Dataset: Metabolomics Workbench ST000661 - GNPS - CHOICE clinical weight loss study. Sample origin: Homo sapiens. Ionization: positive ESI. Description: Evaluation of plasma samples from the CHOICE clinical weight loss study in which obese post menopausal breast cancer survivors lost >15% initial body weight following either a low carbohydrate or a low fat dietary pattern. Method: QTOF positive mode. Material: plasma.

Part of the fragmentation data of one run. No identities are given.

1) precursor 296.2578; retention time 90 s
-----
{58.075, 5}
{116.968, 22}
{117.973, 2}
{166.007, 3}
{195.037, 23}
{196.040, 3}
{212.113, 9}
{213.096, 12}
{296.262, 100}
-----

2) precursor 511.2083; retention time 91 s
-----
{148.886, 3}
{232.983, 21}
{315.148, 1}
{317.181, 32}
{390.971, 2}
{493.195, 1}
{511.208, 100}
-----

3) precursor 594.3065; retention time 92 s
-----
{104.108, 5}
{162.946, 3}
{192.959, 1}
{236.983, 1}
{419.188, 4}
{431.188, 4}
{475.213, 4}
{478.261, 11}
{518.327, 1}
{534.188, 2}
{534.286, 10}
{535.244, 2}
{592.428, 2}
{594.306, 100}
-----

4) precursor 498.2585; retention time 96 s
-----
{86.100, 6}
{104.108, 17}
{105.111, 7}
{125.000, 8}
{184.074, 100}
{185.077, 29}
{186.078, 23}
{315.279, 5}
{479.333, 5}
{480.335, 38}
{496.338, 7}
-----

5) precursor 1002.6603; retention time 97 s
-----
{104.109, 1}
{184.074, 2}
{478.328, 3}
{496.339, 15}
{518.316, 1}
{534.298, 1}
{754.992, 1}
{991.668, 11}
{999.447, 1}
{1002.660, 100}
-----

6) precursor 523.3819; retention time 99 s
-----
{125.001, 4}
{184.074, 100}
{185.077, 24}
{505.348, 7}
-----

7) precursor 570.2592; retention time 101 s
-----
{104.110, 11}
{162.946, 2}
{184.071, 4}
{195.034, 2}
{419.186, 3}
{431.189, 2}
{478.241, 2}
{478.263, 7}
{497.139, 3}
{510.193, 6}
{511.164, 4}
{534.292, 10}
{552.370, 3}
{570.262, 100}
-----

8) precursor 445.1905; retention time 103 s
-----
{57.072, 2}
{205.045, 4}
{223.049, 11}
{223.066, 2}
{251.105, 2}
{271.204, 10}
{279.114, 8}
{297.122, 2}
{335.176, 14}
{342.921, 2}
{389.136, 6}
{445.193, 100}
-----

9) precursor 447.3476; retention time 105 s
-----
{59.064, 2}
{59.067, 6}
{116.972, 2}
{161.131, 3}
{195.035, 29}
{253.087, 5}
{327.215, 8}
{393.314, 21}
{411.316, 24}
{429.341, 34}
{447.351, 100}
-----

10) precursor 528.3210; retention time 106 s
-----
{104.109, 14}
{131.011, 4}
{161.022, 7}
{184.077, 5}
{339.290, 16}
{425.264, 16}
{469.290, 100}
{487.205, 5}
{528.322, 57}
-----

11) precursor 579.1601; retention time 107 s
-----
{117.010, 16}
{279.118, 8}
{335.175, 4}
{433.157, 6}
{523.107, 5}
{549.157, 55}
{579.167, 100}
-----

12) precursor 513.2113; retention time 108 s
-----
{250.984, 14}
{457.152, 100}
{513.213, 39}
-----
